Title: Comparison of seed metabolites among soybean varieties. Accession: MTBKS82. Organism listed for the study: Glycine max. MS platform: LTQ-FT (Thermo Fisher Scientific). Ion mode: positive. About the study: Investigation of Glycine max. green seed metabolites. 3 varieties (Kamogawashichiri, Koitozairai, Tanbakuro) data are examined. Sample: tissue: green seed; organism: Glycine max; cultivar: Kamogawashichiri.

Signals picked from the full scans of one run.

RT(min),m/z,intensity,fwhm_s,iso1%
26.97,1140.658,3.6e3,73,-
26.97,376.019,2.5e3,54,-
26.97,773.748,2.0e3,24,-
26.97,785.354,1.7e3,54,-
27.01,236.184,2.6e3,62,-
27.01,1317.687,2.3e3,14,-
27.01,1009.211,1.6e3,24,-
27.01,659.798,1.4e3,11,-
27.01,377.044,1.1e3,24,-
27.06,1317.494,2.5e3,11,-
27.06,609.320,8.6e2,30,-
27.10,378.016,2.3e3,54,-
27.10,966.436,2.3e3,62,-
27.10,1203.612,2.3e3,16,-
27.10,522.355,1.8e3,33,-
27.10,382.029,1.3e3,27,-
27.10,811.444,1.2e3,96,-
27.10,1102.534,1.1e3,76,-
27.15,1203.580,3.8e3,19,85
27.15,959.523,2.2e3,16,-
27.15,1123.707,1.3e3,22,-
27.20,1061.552,1.8e3,22,-
27.20,714.552,1.4e3,49,-
27.20,810.892,1.1e3,46,-
27.20,235.186,1.1e3,22,-
27.24,198.185,1.4e3,24,-
27.28,1144.567,2.6e3,16,109
27.28,266.233,1.6e3,22,-
27.28,1087.607,1.3e3,16,-
27.28,1140.618,8.6e2,41,-
27.33,1085.522,7.9e3,16,73
27.33,813.464,5.7e3,11,-
27.33,1233.490,4.6e3,11,-
27.33,617.776,2.3e3,11,-
27.33,542.768,2.2e3,11,-
27.33,1086.439,1.9e3,19,-
27.33,625.291,9.1e2,16,-
27.38,1261.605,4.2e3,17,-
27.38,611.288,1.1e3,46,-
27.38,235.186,1.0e3,44,-
27.38,1261.664,8.5e2,11,-
27.42,541.282,2.4e3,19,-
27.42,378.015,2.3e3,35,-
27.42,610.259,1.1e3,84,-
27.51,1262.108,3.9e3,11,-
27.51,973.500,2.7e3,17,-
27.56,727.845,6.3e3,11,48
27.56,719.851,6.1e3,24,-
27.56,1446.673,4.8e3,16,93
27.56,720.354,2.4e3,16,-
27.56,720.299,1.9e3,22,-
27.56,1101.645,1.2e3,35,-
27.60,719.296,7.5e3,22,71
27.60,1107.562,6.7e3,22,80
27.60,1438.244,6.3e3,10,110
27.60,1437.446,3.3e3,16,160
27.60,975.453,2.9e3,22,63
27.60,719.046,2.4e3,13,-
27.60,718.812,2.3e3,13,-
27.60,975.388,2.0e3,13,-
27.60,720.320,2.0e3,16,-
27.60,1104.706,1.7e3,13,-
27.64,1437.743,8.2e3,16,85
27.64,1437.515,7.9e3,16,96
27.64,1437.597,7.7e3,16,118
27.64,1438.099,6.2e3,16,146
27.64,975.556,2.8e3,16,-
27.64,378.043,2.0e3,38,-
27.64,719.063,1.8e3,13,-
27.64,975.584,1.5e3,19,-
27.69,1437.370,5.2e3,13,110
27.69,719.368,3.7e3,19,93
27.69,331.102,3.5e3,24,-
27.69,718.796,2.6e3,13,-
27.69,359.661,2.5e3,13,-
27.69,719.260,2.3e3,19,82
27.69,975.421,2.2e3,10,-
27.69,719.247,1.2e3,10,-
27.73,1494.717,2.0e3,97,-
27.73,359.657,1.4e3,13,-
27.73,379.032,9.4e2,32,-
27.78,497.343,3.3e3,62,-
27.78,391.284,2.1e3,136,-
27.82,1123.706,9.9e2,22,-
27.82,376.054,9.8e2,27,-
27.87,496.340,3.7e3,82,-
27.87,378.045,2.0e3,85,-
27.87,1102.578,9.8e2,17,-
27.87,1119.555,9.8e2,19,-
27.91,1113.551,4.0e3,16,-
27.91,773.348,2.2e3,16,-
27.91,1119.777,1.4e3,11,-
28.00,496.347,1.4e3,33,-
28.05,1422.743,4.7e3,11,52
28.05,711.299,4.3e3,11,101
28.05,331.103,2.2e3,19,-
28.05,249.206,1.7e3,41,-
28.10,1407.652,6.4e3,17,104
28.10,945.508,4.4e3,11,-
28.10,813.463,2.8e3,11,-
